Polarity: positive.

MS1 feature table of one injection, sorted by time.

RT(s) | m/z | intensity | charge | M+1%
732 | 223.994 | 1.5e1 | - | -
732 | 576.416 | 1.4e1 | - | -
733 | 262.149 | 1.1e1 | - | -
733 | 428.336 | 1.2e1 | - | -
734 | 137.973 | 1.3e1 | - | -
734 | 597.301 | 1.5e1 | - | -
734 | 518.339 | 1.5e1 | - | -
734 | 296.145 | 1.1e1 | - | -
735 | 337.282 | 1.3e1 | - | -
735 | 261.223 | 1.3e1 | - | -
736 | 140.999 | 2.2e1 | - | -
736 | 128.957 | 2.1e1 | - | -
737 | 394.356 | 2.1e1 | - | -
738 | 433.242 | 3.3e1 | - | -
738 | 532.385 | 1.5e1 | - | -
738 | 130.965 | 1.3e1 | - | -
738 | 186.969 | 3.2e1 | - | -
738 | 449.285 | 1.7e1 | - | -
738 | 340.376 | 1.6e1 | - | -
738 | 295.237 | 1.5e1 | - | -
739 | 277.225 | 1.7e1 | - | -
740 | 130.973 | 1.1e1 | - | -
741 | 100.015 | 1.8e1 | - | -
741 | 128.958 | 1.7e1 | - | -
741 | 158.006 | 1.1e1 | - | -
742 | 145.958 | 2.2e1 | - | -
742 | 112.521 | 2.1e1 | - | -
743 | 139.992 | 5.1e1 | - | -
743 | 115.968 | 2.8e1 | - | -
743 | 158.970 | 3.2e1 | - | -
743 | 165.990 | 1.7e1 | - | -
743 | 102.094 | 1.4e1 | - | -
744 | 140.998 | 2.3e1 | - | -
744 | 243.897 | 2.0e1 | - | -
745 | 480.317 | 4.3e1 | - | -
745 | 335.267 | 4.2e1 | - | -
745 | 126.971 | 1.2e1 | - | -
746 | 113.967 | 5.1e1 | - | -
747 | 557.455 | 1.4e1 | - | -
747 | 101.510 | 1.2e1 | - | -
748 | 128.955 | 2.3e1 | - | -
748 | 112.523 | 2.1e1 | - | -
750 | 556.456 | 3.0e1 | - | -
750 | 142.994 | 1.2e1 | - | -
750 | 335.263 | 4.3e1 | - | -
751 | 149.028 | 2.9e1 | - | -
751 | 115.970 | 2.6e1 | - | -
751 | 113.018 | 3.0e1 | - | -
751 | 201.017 | 1.2e1 | - | -
752 | 101.013 | 1.2e1 | - | -
752 | 184.995 | 4.7e1 | - | -
752 | 496.431 | 1.3e1 | - | -
753 | 165.992 | 1.5e1 | - | -
753 | 526.440 | 1.1e1 | - | -
753 | 482.417 | 1.4e1 | - | -
754 | 138.977 | 1.6e1 | - | -
754 | 111.520 | 3.3e1 | - | -
754 | 556.446 | 2.7e1 | - | -
755 | 243.887 | 2.2e1 | - | -
755 | 111.975 | 1.1e1 | - | -
756 | 241.887 | 3.1e1 | - | -
756 | 224.000 | 2.0e1 | - | -
756 | 112.518 | 2.1e1 | - | -
756 | 205.207 | 1.2e1 | - | -
757 | 340.361 | 2.7e1 | - | -
758 | 340.369 | 3.8e1 | - | -
758 | 143.962 | 3.8e1 | - | -
758 | 556.456 | 2.5e1 | - | -
758 | 245.884 | 1.2e1 | - | -
759 | 140.997 | 3.1e1 | - | -
759 | 165.993 | 1.8e1 | - | -
759 | 137.967 | 1.4e1 | - | -
759 | 112.966 | 1.1e1 | - | -
759 | 473.351 | 5.4e1 | 1 | 25
759 | 182.976 | 3.6e1 | - | -
760 | 100.014 | 1.9e1 | - | -
760 | 517.377 | 3.1e1 | - | -
760 | 430.338 | 1.3e1 | - | -
761 | 241.892 | 3.3e1 | - | -
761 | 140.957 | 1.5e1 | - | -
761 | 117.965 | 1.2e1 | - | -
761 | 588.367 | 1.8e1 | - | -
762 | 468.402 | 5.8e1 | - | -
762 | 201.011 | 1.7e1 | - | -
762 | 138.983 | 1.3e1 | - | -
762 | 115.966 | 3.5e1 | - | -
762 | 130.970 | 1.4e1 | - | -
763 | 111.523 | 4.5e1 | - | -
763 | 512.433 | 3.2e1 | - | -
763 | 101.508 | 1.1e1 | - | -
765 | 158.008 | 1.2e1 | - | -
766 | 184.990 | 4.7e1 | - | -
766 | 407.341 | 3.5e1 | - | -
766 | 182.973 | 3.9e1 | - | -
766 | 433.254 | 1.3e1 | - | -
767 | 115.969 | 3.8e1 | - | -
767 | 117.962 | 1.8e1 | - | -
767 | 588.378 | 1.4e1 | - | -
768 | 143.963 | 4.2e1 | - | -
768 | 363.318 | 3.2e1 | - | -
